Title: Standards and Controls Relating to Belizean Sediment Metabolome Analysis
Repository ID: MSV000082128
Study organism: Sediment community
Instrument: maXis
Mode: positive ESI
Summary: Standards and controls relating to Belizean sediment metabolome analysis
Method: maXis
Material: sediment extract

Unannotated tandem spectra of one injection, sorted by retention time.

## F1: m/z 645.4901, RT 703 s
peak_mz = 645.4916; 344.2476; 199.2031; 81.0284; 206.1492; 257.8342; 643.3855; 117.0695; 331.2146; 354.2703; 233.1526; 381.0724; 195.0959; 277.2096; 105.0327; 248.9973; 561.8716; 643.8804; 133.0990; 261.9355; 570.7214; 177.1080; 626.0311; 583.4713; 268.7733; 435.8462; 573.8850; 212.2330
Relative intensity = 999; 72; 70; 69; 61; 59; 59; 57; 56; 54; 50; 50; 46; 46; 44; 44; 44; 44; 43; 43; 43; 41; 41; 39; 37; 37; 37; 35

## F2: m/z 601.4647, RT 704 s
peak_mz = 601.4629; 599.4532; 117.0934; 133.0835; 347.2228; 117.0778; 582.9833; 268.0999; 314.7998; 173.1461; 273.1326; 184.8930; 143.0187; 177.1113; 330.2339; 183.1722; 214.0914; 125.1300; 246.1368; 151.0892; 210.1354; 244.0937; 415.3909; 447.3296; 232.1034; 237.9818; 585.3347; 311.2238
Relative intensity = 999; 185; 76; 58; 53; 52; 43; 42; 39; 38; 38; 37; 36; 34; 32; 29; 29; 28; 27; 26; 26; 26; 26; 26; 25; 25; 25; 21

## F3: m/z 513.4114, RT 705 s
peak_mz = 513.4128; 358.7809; 219.0802; 135.0633; 348.7924; 217.0618; 275.0907; 83.0823; 352.8064; 511.4141; 385.2442; 495.4388; 198.8604; 233.0904; 511.2452; 235.2026; 420.6916; 322.2276; 472.3786; 511.5541; 356.2604; 354.9778; 469.3574; 394.3891; 511.3670; 202.0088; 310.2774
Relative intensity = 999; 25; 23; 22; 22; 22; 22; 20; 20; 20; 18; 18; 17; 17; 17; 16; 16; 16; 16; 16; 15; 14; 14; 13; 13; 12; 11

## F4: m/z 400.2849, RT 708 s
peak_mz = 400.2854; 234.0731; 203.0964; 389.7203; 185.8892; 380.2928; 97.0289; 217.0756; 216.0558; 300.1649; 242.8428; 372.2918; 316.8010; 129.0546; 133.9696; 162.0508; 137.1112; 188.0784; 96.9084; 328.8214; 342.1077; 398.3012; 381.9381; 187.0540; 338.3414; 82.9423; 244.0934
Relative intensity = 999; 66; 62; 50; 47; 45; 37; 33; 30; 30; 28; 28; 26; 25; 25; 24; 22; 22; 21; 21; 21; 21; 20; 18; 18; 17; 16

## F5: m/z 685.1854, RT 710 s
peak_mz = 355.0682; 371.1043; 223.0616; 445.1161; 429.0836; 299.0591; 356.0656; 359.0279; 207.0318; 285.0110; 267.0045; 446.1169; 361.0204; 360.0257; 281.0517; 224.0655; 372.1023; 225.0422; 147.0565; 373.0985; 432.0745; 357.0615; 315.0988; 430.0890; 149.0432; 682.4745; 298.0865; 341.0137
Relative intensity = 999; 651; 614; 602; 524; 489; 470; 464; 290; 278; 273; 253; 243; 230; 206; 195; 192; 188; 176; 172; 160; 146; 141; 141; 130; 111; 104; 104

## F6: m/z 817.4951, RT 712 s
peak_mz = 815.4913; 817.4956; 405.2249; 433.2499; 221.1145; 235.1267; 419.2439; 434.2600; 406.2306; 207.0965; 796.5220; 617.3696; 181.1242; 384.2463; 814.5493; 199.1362; 795.5075; 603.3613; 618.3774; 139.1088; 182.1263; 200.1382; 604.3524; 401.2914; 813.5344; 168.1046; 814.6652
Relative intensity = 999; 112; 95; 64; 62; 37; 31; 27; 26; 26; 21; 20; 18; 18; 18; 18; 18; 18; 17; 16; 15; 13; 12; 10; 10; 10; 10

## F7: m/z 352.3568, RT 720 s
peak_mz = 352.3576; 290.9423; 335.3264; 83.0878; 123.1174; 95.0838; 198.1855; 336.3257; 98.9869; 166.0454; 308.9746; 291.9619; 111.1055; 311.9464; 76.0121; 223.1889; 226.2176; 318.3312; 112.1120; 262.1815; 114.0885; 128.1046; 163.0390; 184.1727; 282.2968; 156.1358; 247.2377; 99.0764
Relative intensity = 999; 111; 99; 49; 49; 40; 35; 34; 32; 31; 31; 28; 27; 27; 26; 26; 25; 24; 23; 23; 21; 21; 21; 20; 20; 19; 19; 18

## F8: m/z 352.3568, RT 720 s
peak_mz = 352.3576; 335.3316; 290.9509; 95.0850; 125.1289; 128.1057; 184.0605; 129.1091; 109.0989; 315.1976; 166.0517; 291.9547; 99.0423; 80.9462; 83.0821; 86.0575; 98.9811; 202.9305; 139.1020; 170.1601; 240.2343; 317.3258; 79.0527; 221.2301; 222.8862; 335.2796; 279.2755; 292.1522
Relative intensity = 999; 173; 89; 60; 46; 41; 29; 28; 27; 26; 25; 25; 24; 23; 23; 23; 23; 21; 21; 21; 20; 20; 19; 19; 19; 19; 18; 18

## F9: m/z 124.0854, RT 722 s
peak_mz = 124.0850; 123.0869; 124.0562; 123.0603; 123.9623
Relative intensity = 999; 112; 39; 22; 19

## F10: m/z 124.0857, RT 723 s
peak_mz = 124.0856; 83.0583
Relative intensity = 999; 28

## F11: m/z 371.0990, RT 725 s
peak_mz = 355.0688; 356.0703; 371.1021; 285.0097; 357.0689; 266.9886; 83.0500; 331.8248; 243.8484; 169.0483; 286.0103; 358.0637; 369.2834; 112.0433; 149.0495; 225.0377; 303.0139; 169.0327; 270.9559; 128.0449; 151.0473; 256.7896; 134.0109; 151.0254; 268.9742; 218.0278; 283.0267; 287.0129
Relative intensity = 999; 288; 270; 187; 99; 81; 72; 72; 69; 67; 67; 65; 65; 60; 60; 53; 53; 51; 51; 48; 48; 48; 44; 44; 44; 42; 42; 42

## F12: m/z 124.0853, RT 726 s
peak_mz = 124.0866; 102.9466
Relative intensity = 999; 92

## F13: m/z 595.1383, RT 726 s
peak_mz = 299.0599; 355.0692; 297.0823; 225.0409; 223.0617; 281.0538; 356.0745; 300.0604; 224.0598; 283.0318; 285.0110; 301.0592; 147.0665; 89.0587; 371.0982; 265.0203; 355.1121; 372.1044; 298.0789; 117.0882; 226.0159; 592.5004; 266.9926; 99.1134; 209.0169; 302.1920; 91.0509; 226.0425
Relative intensity = 999; 779; 541; 529; 390; 341; 254; 238; 214; 198; 163; 145; 117; 109; 101; 99; 87; 83; 79; 77; 77; 75; 73; 65; 63; 63; 61; 61

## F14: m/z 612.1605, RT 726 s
peak_mz = 299.0610; 297.0808; 355.0689; 223.0634; 225.0432; 281.0509; 285.0064; 356.0746; 357.0657; 298.0774; 371.1004; 612.1588; 373.0806; 226.0447; 300.0679; 227.0349; 207.0317; 301.0558; 299.1063; 282.0602; 375.0753; 374.0853; 597.1254; 224.0466; 82.9434; 608.4911; 359.0292; 233.1858
Relative intensity = 999; 997; 901; 792; 745; 347; 286; 279; 279; 268; 257; 223; 207; 182; 175; 173; 150; 145; 125; 116; 116; 114; 107; 95; 93; 93; 89; 82

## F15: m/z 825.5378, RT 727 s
peak_mz = 199.1318; 595.3837; 213.1478; 825.5486; 807.5323; 383.2453; 397.2548; 609.3985; 808.5341; 181.1228; 596.3829; 185.1145; 411.2778; 139.1103; 125.0935; 167.1041; 398.2616; 425.2937; 143.0689; 195.1382; 121.0997; 809.5212; 200.1338; 221.1138; 214.1446; 610.3968; 99.0795; 778.8835
Relative intensity = 999; 897; 831; 786; 693; 555; 510; 510; 480; 462; 460; 428; 417; 390; 270; 229; 220; 220; 197; 190; 156; 147; 145; 134; 118; 111; 102; 95

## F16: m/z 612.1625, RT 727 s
peak_mz = 299.0597; 355.0681; 223.0628; 297.0818; 225.0430; 371.1014; 300.0620; 298.0806; 224.0633; 226.0420; 356.0748; 357.0734; 207.0316; 266.9969; 373.1068; 281.0521; 373.0761; 301.0569; 595.1374; 267.9980; 597.1406; 282.0539; 285.0001; 227.0174; 375.0832; 208.0327; 372.1013; 167.0522
Relative intensity = 999; 796; 740; 644; 636; 307; 294; 251; 238; 190; 182; 168; 152; 146; 143; 142; 121; 98; 93; 80; 74; 68; 68; 66; 56; 52; 52; 51

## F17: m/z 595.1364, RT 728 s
peak_mz = 299.0612; 297.0807; 355.0653; 223.0610; 300.0581; 225.0428; 356.0687; 281.0538; 301.0564; 371.0987; 226.0401; 285.0130; 310.3096; 373.0819; 284.0364; 191.0004; 298.0753; 266.9971; 372.1016; 207.0360; 227.0225; 283.0443; 221.0805; 120.0440; 357.0673; 593.4121; 224.0625; 168.0544
Relative intensity = 999; 826; 698; 500; 495; 421; 248; 218; 203; 188; 176; 161; 161; 159; 144; 133; 123; 121; 119; 114; 104; 104; 95; 89; 89; 89; 85; 80

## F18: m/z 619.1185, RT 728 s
peak_mz = 617.1172; 619.1208; 334.2336; 224.0589; 309.9566; 359.0672; 339.8238; 358.0742; 268.9998; 319.1942; 303.0300; 327.1591; 464.7020; 115.0749; 195.1634; 356.9495; 424.2594; 289.9450; 215.9994; 616.4871; 617.3833; 599.4598; 615.4596; 142.0276; 168.0319; 253.9760; 327.2956; 395.9664
Relative intensity = 999; 399; 79; 59; 59; 54; 51; 43; 42; 42; 40; 39; 39; 38; 38; 38; 36; 35; 34; 32; 32; 31; 30; 28; 28; 28; 28; 28

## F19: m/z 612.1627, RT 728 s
peak_mz = 297.0790; 223.0621; 355.0708; 299.0601; 371.1016; 300.0630; 356.0671; 373.0787; 225.0437; 597.1324; 281.0478; 207.0265; 298.0823; 596.1342; 224.0646; 372.1019; 208.0317; 374.0843; 265.0132; 543.4091; 303.0202; 226.0399; 376.0803; 124.0948; 82.9453; 609.9069; 357.0519; 262.9968
Relative intensity = 999; 923; 898; 863; 461; 427; 303; 294; 281; 272; 262; 225; 225; 174; 171; 142; 136; 136; 120; 120; 117; 114; 114; 111; 107; 104; 101; 98

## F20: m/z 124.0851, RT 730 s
peak_mz = 124.0846; 83.0621; 115.9623
Relative intensity = 999; 122; 36

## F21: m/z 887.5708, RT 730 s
peak_mz = 887.5699; 645.3484; 299.2552; 646.3599; 365.1058; 646.3300; 300.2583; 204.1511; 883.6289; 123.1169; 885.6581; 803.8622; 869.2390; 885.9895; 243.0874; 405.1250; 643.3364; 523.4751; 857.6382; 885.5452; 108.0827; 475.3230; 157.1270; 774.9462; 882.2743; 883.5912; 884.6713; 492.3242
Relative intensity = 999; 123; 61; 32; 31; 29; 25; 19; 18; 18; 18; 16; 16; 16; 15; 15; 15; 15; 15; 15; 14; 14; 14; 14; 14; 14; 14; 13

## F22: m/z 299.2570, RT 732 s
peak_mz = 299.2563; 240.0892; 243.2335; 125.1329; 214.0820; 277.9257; 262.2624
Relative intensity = 999; 52; 52; 45; 40; 40; 37

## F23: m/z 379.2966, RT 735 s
peak_mz = 98.9824; 159.0776; 89.0574; 147.0807; 330.1068; 99.9908; 269.1953; 122.0511; 139.1413; 107.0831; 108.9809; 232.1530; 327.7550; 309.3084; 80.9719; 197.0621; 346.2592; 360.0842; 158.0695; 239.1395
Relative intensity = 999; 94; 87; 87; 83; 79; 79; 76; 76; 72; 72; 69; 69; 65; 61; 58; 58; 50; 47; 47

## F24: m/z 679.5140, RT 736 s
peak_mz = 679.5091; 445.3099; 446.3169; 233.1696; 176.1097; 677.4860; 137.1044; 281.1888; 247.8957; 359.0218; 452.4013; 175.1447; 133.1021; 338.3401; 370.3028; 677.4230; 174.1234; 232.1885; 186.1210; 256.9795; 354.1442; 99.0892; 298.0818; 649.4597; 250.1660; 101.0616; 402.2828; 632.4371
Relative intensity = 999; 911; 233; 198; 194; 189; 180; 180; 176; 172; 154; 145; 141; 141; 132; 132; 128; 128; 123; 123; 123; 119; 119; 119; 114; 110; 110; 110

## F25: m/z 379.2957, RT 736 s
peak_mz = 98.9821; 116.9962; 147.0770; 239.1399; 95.0841; 161.1110; 379.2976; 326.7425; 119.0893; 289.1696; 109.0999; 135.1195; 233.0768; 107.0784; 121.0630; 361.1476; 85.0979; 351.8409; 257.1516; 219.0226; 213.1299; 106.0243; 170.9843; 173.0956; 181.0457; 185.1844; 237.1531; 100.9773
Relative intensity = 999; 171; 161; 96; 90; 70; 68; 56; 54; 54; 52; 52; 48; 46; 46; 46; 44; 44; 42; 40; 38; 36; 36; 36; 36; 36; 36; 34

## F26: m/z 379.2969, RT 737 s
peak_mz = 98.9844; 377.3249; 239.1450; 116.9961; 336.3211; 201.1270; 147.0721; 226.0065; 360.3183; 284.2925; 195.1170; 379.2958; 129.0647; 209.9250; 187.1036; 208.0332; 232.1417; 190.8924; 220.8628; 377.2787
Relative intensity = 999; 135; 127; 102; 83; 74; 66; 61; 61; 55; 52; 52; 50; 50; 47; 47; 47; 44; 41; 36

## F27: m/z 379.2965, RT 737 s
peak_mz = 98.9826; 82.9462; 116.9962; 133.0793; 239.1246; 232.1014; 239.1468; 340.4091; 99.9942; 164.1537; 377.3210; 173.0945; 231.9734; 325.1574; 340.3514; 171.0753; 340.1700; 256.9572; 194.0963; 336.0855; 318.9321; 377.3771; 240.0279
Relative intensity = 999; 88; 86; 80; 77; 69; 69; 66; 61; 61; 55; 52; 52; 52; 52; 50; 50; 47; 44; 44; 39; 33; 30

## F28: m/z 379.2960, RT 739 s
peak_mz = 98.9819; 239.1410; 85.0996; 254.2513; 97.0987; 340.3387; 183.8719; 227.1295; 340.3907; 183.0992; 299.1894; 312.9727; 318.1851; 336.1194; 173.0971; 210.9312; 211.0948; 319.1192; 111.1137; 215.9988; 338.3253
Relative intensity = 999; 263; 124; 103; 97; 94; 87; 87; 81; 78; 72; 69; 57; 54; 51; 48; 48; 48; 39; 39; 39

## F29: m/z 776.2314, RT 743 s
peak_mz = 371.1005; 299.0609; 225.0418; 355.0712; 372.0971; 445.1200; 223.0641; 503.1054; 285.0076; 359.0268; 357.0697; 300.0591; 297.0798; 281.0488; 356.0686; 117.0882; 429.0911; 167.0538; 341.0204; 446.1248; 233.1705; 266.9965; 373.0968; 774.1920; 226.0409; 447.1124; 360.0329; 149.0423
Relative intensity = 999; 732; 559; 552; 310; 279; 265; 239; 238; 238; 227; 220; 199; 184; 165; 161; 161; 148; 140; 139; 137; 135; 123; 118; 117; 114; 111; 104

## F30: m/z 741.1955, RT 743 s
peak_mz = 299.0614; 503.1055; 359.0266; 429.0875; 504.1095; 281.0475; 300.0598; 355.0682; 149.0435; 225.0431; 167.0536; 430.0881; 301.0616; 239.0974; 117.0873; 221.0812; 505.1016; 147.0661; 344.9758; 175.1304; 266.9948; 415.0378; 240.0935; 282.0486; 341.0172; 342.0124; 137.1034; 223.0655
Relative intensity = 999; 460; 306; 272; 260; 243; 241; 225; 198; 190; 184; 177; 157; 154; 138; 131; 129; 128; 115; 99; 99; 96; 89; 88; 84; 75; 70; 70

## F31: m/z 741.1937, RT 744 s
peak_mz = 299.0606; 117.0891; 503.1050; 239.0885; 429.0860; 175.1329; 149.0438; 108.0852; 233.1747; 359.0254; 505.1045; 115.0734; 284.9915; 281.0523; 355.0665; 415.0289; 161.1168; 301.0595; 504.1078; 159.1366; 225.0407; 137.1043; 430.0865; 91.0557; 221.0839; 344.9796; 166.1257; 167.0566
Relative intensity = 999; 866; 767; 439; 368; 356; 315; 294; 294; 291; 285; 275; 272; 269; 257; 244; 238; 238; 232; 204; 204; 192; 182; 179; 170; 164; 158; 152

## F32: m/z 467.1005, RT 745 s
peak_mz = 467.0991; 465.3849; 462.3639; 300.0679; 89.0460; 163.1399; 177.1118; 421.4003; 215.9966; 362.0207; 135.0775; 173.9883; 80.9374; 219.1225; 302.9933; 225.0397; 446.9654; 464.4619; 465.1749; 149.0608; 226.0443; 297.7887; 323.3258; 361.0257; 461.2428; 125.1326; 256.8412; 195.1208
Relative intensity = 999; 47; 45; 37; 32; 32; 32; 31; 29; 29; 28; 28; 27; 27; 27; 25; 25; 25; 25; 24; 24; 24; 24; 24; 24; 23; 23; 22

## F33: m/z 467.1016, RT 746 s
peak_mz = 467.1021; 465.4343; 407.3653; 180.0916; 187.1556; 464.4479; 267.0144; 109.0965; 168.0319; 361.0179; 304.8134; 435.4150; 447.4071; 241.1050; 456.0089; 464.7375; 135.0283; 408.3604; 451.4538; 247.1140; 141.1634; 360.0156; 215.9975; 366.8900; 450.4716; 196.8622; 343.0074; 409.3460
Relative intensity = 999; 41; 32; 31; 26; 26; 25; 23; 22; 22; 21; 21; 21; 20; 20; 20; 19; 19; 19; 18; 17; 17; 16; 16; 16; 15; 15; 15

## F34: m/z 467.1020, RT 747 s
peak_mz = 467.1025; 272.0819; 465.3748; 256.8233; 82.9380; 174.0858; 226.0393; 83.0820; 352.4054; 298.7926; 327.9586; 111.1158; 215.9962; 220.8658; 407.3856; 450.4841; 399.3595; 259.9806; 229.0554; 430.9824; 347.9129; 451.4706; 452.1520; 464.3701; 190.8934; 321.2405; 402.7676; 465.4131
Relative intensity = 999; 37; 35; 32; 28; 27; 27; 26; 25; 24; 24; 22; 22; 22; 22; 22; 21; 20; 19; 19; 18; 18; 17; 17; 16; 16; 16; 15

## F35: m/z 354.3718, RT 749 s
peak_mz = 354.3725; 352.3551; 125.0616; 212.0868; 352.7526; 109.0984; 138.9071; 212.0542; 241.1537; 213.1204; 316.2055; 86.0992; 251.0698; 295.3334; 262.8754; 95.0764; 183.2138; 125.9604; 190.9019; 196.8490; 197.2408; 211.2067; 243.8656
Relative intensity = 999; 94; 63; 60; 58; 48; 44; 41; 37; 36; 36; 34; 34; 34; 32; 31; 31; 29; 29; 29; 29; 29; 26

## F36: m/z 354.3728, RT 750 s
peak_mz = 354.3703; 352.3549; 198.0895; 335.2622; 296.0997; 193.1977; 297.8448; 290.9598; 113.1301; 265.1359; 291.9485; 331.8571; 340.1977; 98.9805; 190.8996; 80.9474; 82.9429; 336.3208; 307.3009; 258.1436
Relative intensity = 999; 198; 77; 69; 65; 61; 53; 51; 47; 47; 45; 45; 45; 43; 43; 37; 37; 33; 27; 22

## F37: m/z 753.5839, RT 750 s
peak_mz = 753.5858; 133.0983; 117.0911; 115.0734; 751.5919; 175.1255; 157.1228; 179.1150; 233.1757; 750.2441; 375.2298; 99.0780; 197.1435; 219.1597; 440.3044; 253.8414; 447.2858; 103.0724; 421.9438; 215.1441; 259.1571; 304.2209; 349.2622; 301.8609; 437.2803; 203.1437; 211.1411; 256.1550
Relative intensity = 999; 116; 84; 76; 52; 39; 34; 33; 32; 29; 29; 26; 26; 24; 22; 21; 21; 20; 20; 20; 20; 20; 20; 18; 18; 17; 17; 17

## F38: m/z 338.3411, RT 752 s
peak_mz = 338.3415; 221.2304; 88.0731; 321.3091; 81.0699; 284.1665; 241.1031; 250.1188; 121.0952; 277.1216; 198.0621; 222.8799; 296.2870; 82.9429; 181.1584; 282.8037; 304.3050; 303.3018; 321.9243; 238.0885; 305.2412; 319.8723; 133.0817; 268.2636; 291.2203; 322.3091; 227.2491
Relative intensity = 999; 163; 121; 121; 117; 112; 107; 107; 103; 103; 89; 89; 89; 84; 79; 79; 79; 75; 75; 70; 70; 70; 65; 65; 65; 65; 56

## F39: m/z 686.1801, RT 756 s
peak_mz = 225.0413; 223.0624; 371.0981; 299.0628; 355.0680; 281.0481; 357.0662; 686.1819; 297.0862; 285.0074; 372.1024; 300.0638; 373.0838; 224.0585; 209.0117; 266.9972; 356.0745; 375.0858; 283.0406; 282.0531; 429.0870; 373.1131; 683.5692; 298.0802; 117.0884; 226.0381; 301.0618; 448.1017
Relative intensity = 999; 865; 699; 567; 542; 403; 364; 357; 330; 327; 318; 281; 239; 237; 217; 193; 190; 190; 176; 173; 166; 151; 149; 139; 127; 115; 115; 115

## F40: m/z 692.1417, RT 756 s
peak_mz = 692.1384; 225.0392; 225.0574; 357.0681; 300.0688; 371.0995; 266.9928; 358.0639; 223.0648; 224.0606; 283.0568; 215.0665; 374.1064; 486.2843; 690.2015; 301.0567; 356.0820; 208.0246; 227.0307; 281.0510; 285.0026; 373.0981; 297.0807; 673.4627; 574.4825; 226.1693; 282.0443; 134.0875
Relative intensity = 999; 105; 96; 68; 65; 59; 58; 55; 53; 51; 41; 40; 40; 39; 39; 38; 38; 36; 35; 33; 33; 32; 32; 30; 29; 28; 28; 27

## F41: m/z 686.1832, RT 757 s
peak_mz = 371.1004; 299.0598; 355.0713; 686.1799; 225.0414; 223.0627; 297.0835; 429.0887; 356.0704; 281.0498; 372.0986; 300.0609; 373.0828; 359.0273; 357.0697; 207.0321; 266.9985; 226.0419; 285.0096; 227.0386; 431.0956; 209.0101; 374.0847; 298.0814; 224.0661; 301.0579; 287.0022; 268.9802
Relative intensity = 999; 812; 779; 769; 653; 640; 490; 379; 352; 337; 319; 225; 208; 185; 176; 155; 143; 138; 134; 111; 101; 99; 98; 96; 93; 81; 76; 72

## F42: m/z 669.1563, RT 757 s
peak_mz = 355.0700; 299.0588; 371.0993; 225.0431; 223.0634; 297.0810; 285.0075; 667.5490; 356.0705; 281.0529; 372.0980; 373.0944; 207.0292; 266.9976; 359.0245; 283.0332; 429.0829; 357.0658; 300.0670; 226.0450; 286.0131; 224.0653; 360.0295; 209.0130; 301.0627; 374.0892; 161.1163; 191.0020
Relative intensity = 999; 936; 539; 476; 389; 387; 350; 318; 308; 282; 211; 174; 171; 170; 148; 142; 142; 131; 128; 119; 114; 108; 106; 92; 91; 86; 68; 68

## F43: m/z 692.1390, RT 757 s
peak_mz = 692.1389; 299.0619; 225.0438; 225.0601; 373.0963; 227.0430; 357.0691; 690.1799; 689.1750; 302.0622; 301.0565; 287.0045; 359.0545; 374.0962; 300.0602; 139.0706; 358.0604; 208.0345; 284.0329; 89.0561; 228.0442; 401.2816; 375.0801; 409.2610; 226.0336; 207.0377; 351.2292; 431.0980
Relative intensity = 999; 90; 78; 77; 61; 57; 56; 55; 49; 47; 43; 38; 34; 33; 31; 29; 29; 28; 26; 26; 26; 26; 25; 23; 21; 20; 20; 20

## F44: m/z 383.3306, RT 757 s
peak_mz = 383.3297; 175.1061; 247.2441; 159.1179; 248.2425; 161.0926; 81.0679; 325.1213; 209.0775; 97.0964; 338.3392; 149.0956; 249.1826; 265.1049; 223.8883; 229.1516; 162.0947; 193.0854; 193.2076; 87.9756; 159.0731; 256.2650; 335.1797; 130.9856; 217.1928; 97.0599; 307.9082; 347.2999
Relative intensity = 999; 205; 141; 133; 120; 104; 101; 74; 72; 69; 69; 64; 64; 64; 58; 58; 56; 56; 56; 53; 53; 53; 53; 50; 50; 48; 48; 48

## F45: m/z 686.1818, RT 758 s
peak_mz = 355.0693; 371.1002; 686.1823; 225.0431; 299.0612; 223.0623; 372.1028; 297.0832; 429.0851; 281.0477; 356.0752; 373.0875; 207.0271; 300.0614; 359.0285; 267.0005; 298.0822; 357.0676; 430.0892; 374.0811; 285.0116; 431.0852; 209.0082; 286.0122; 117.0889; 268.9863; 447.0989; 233.1731
Relative intensity = 999; 942; 819; 739; 668; 601; 445; 380; 280; 273; 259; 230; 229; 210; 208; 177; 166; 157; 153; 146; 127; 109; 102; 101; 96; 91; 87; 77

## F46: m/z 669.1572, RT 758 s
peak_mz = 355.0693; 371.1009; 299.0598; 223.0625; 667.5536; 285.0070; 225.0432; 297.0807; 372.1000; 356.0679; 357.0697; 281.0525; 373.0997; 301.0554; 224.0641; 429.0928; 149.0406; 430.0919; 266.9999; 666.4447; 298.0828; 375.0876; 266.0159; 147.0658; 207.0331; 667.3922; 240.1260; 359.0319
Relative intensity = 999; 781; 555; 533; 484; 393; 381; 376; 352; 315; 309; 208; 189; 179; 175; 155; 128; 120; 116; 116; 104; 92; 87; 83; 79; 79; 75; 75

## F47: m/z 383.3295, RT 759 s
peak_mz = 383.3298; 287.2954; 371.2622; 162.1360; 123.0542; 95.0767; 100.0611; 359.8137; 355.3708; 239.0738; 107.0853; 145.0876; 239.9403; 381.2490; 123.0394; 91.0490; 123.1137; 280.2710; 175.1102; 216.0056; 247.2448; 381.3970; 84.0759; 381.7746
Relative intensity = 999; 117; 102; 91; 83; 80; 80; 74; 68; 65; 63; 63; 63; 63; 60; 57; 57; 57; 51; 48; 48; 37; 34; 34

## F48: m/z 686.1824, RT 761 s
peak_mz = 371.0989; 223.0643; 299.0588; 225.0429; 686.1827; 355.0721; 285.0070; 297.0811; 207.0284; 300.0605; 359.0182; 357.0637; 281.0545; 226.0420; 356.0682; 372.1047; 631.1704; 373.0995; 224.0609; 683.5914; 227.0411; 283.0454; 267.0043; 101.0616; 429.0948; 283.2849; 286.0066; 287.0141
Relative intensity = 999; 847; 757; 706; 612; 601; 546; 434; 340; 333; 326; 304; 293; 279; 279; 250; 232; 210; 163; 163; 159; 159; 148; 145; 141; 138; 138; 138

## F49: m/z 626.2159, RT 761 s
peak_mz = 371.0995; 299.0602; 223.0630; 355.0697; 225.0425; 372.0991; 356.0699; 300.0644; 297.0802; 445.1163; 207.0329; 281.0457; 285.0089; 224.0604; 266.9944; 226.0403; 286.0109; 359.0281; 623.5084; 447.1122; 357.0701; 265.0175; 373.0974; 622.9468; 519.1440; 287.0047; 215.1541; 259.1161
Relative intensity = 999; 947; 839; 747; 535; 465; 377; 360; 346; 283; 272; 234; 217; 213; 206; 185; 185; 185; 182; 171; 161; 157; 147; 140; 136; 133; 129; 126

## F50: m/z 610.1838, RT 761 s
peak_mz = 355.0695; 610.1855; 299.0605; 356.0653; 285.0109; 607.4114; 221.0867; 240.0947; 398.2647; 281.0485; 167.0540; 287.0047; 418.9893; 300.0563; 357.0601; 267.0025; 400.9853; 147.0619; 266.0206; 325.1972; 359.0255; 175.0616; 239.0921; 268.9902; 175.1363; 225.0323; 283.0283; 297.0727
Relative intensity = 999; 634; 437; 377; 292; 242; 232; 222; 202; 182; 167; 155; 155; 152; 142; 137; 135; 127; 105; 100; 97; 95; 95; 87; 85; 85; 85; 85

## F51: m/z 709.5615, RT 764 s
peak_mz = 709.5574; 707.5503; 175.1330; 348.2522; 707.4706; 233.1781; 706.4936; 231.1620; 707.1163; 117.0939; 706.7241; 101.0941; 115.0744; 309.2794; 706.9538; 382.7745; 387.2404; 671.4621; 707.2413; 130.1085; 379.2760; 425.3203; 598.8875; 298.2381; 214.1345; 228.8266; 452.7297; 311.2861
Relative intensity = 999; 95; 53; 45; 35; 34; 33; 32; 29; 28; 27; 26; 26; 25; 24; 23; 23; 22; 22; 21; 21; 20; 20; 19; 18; 18; 18; 17
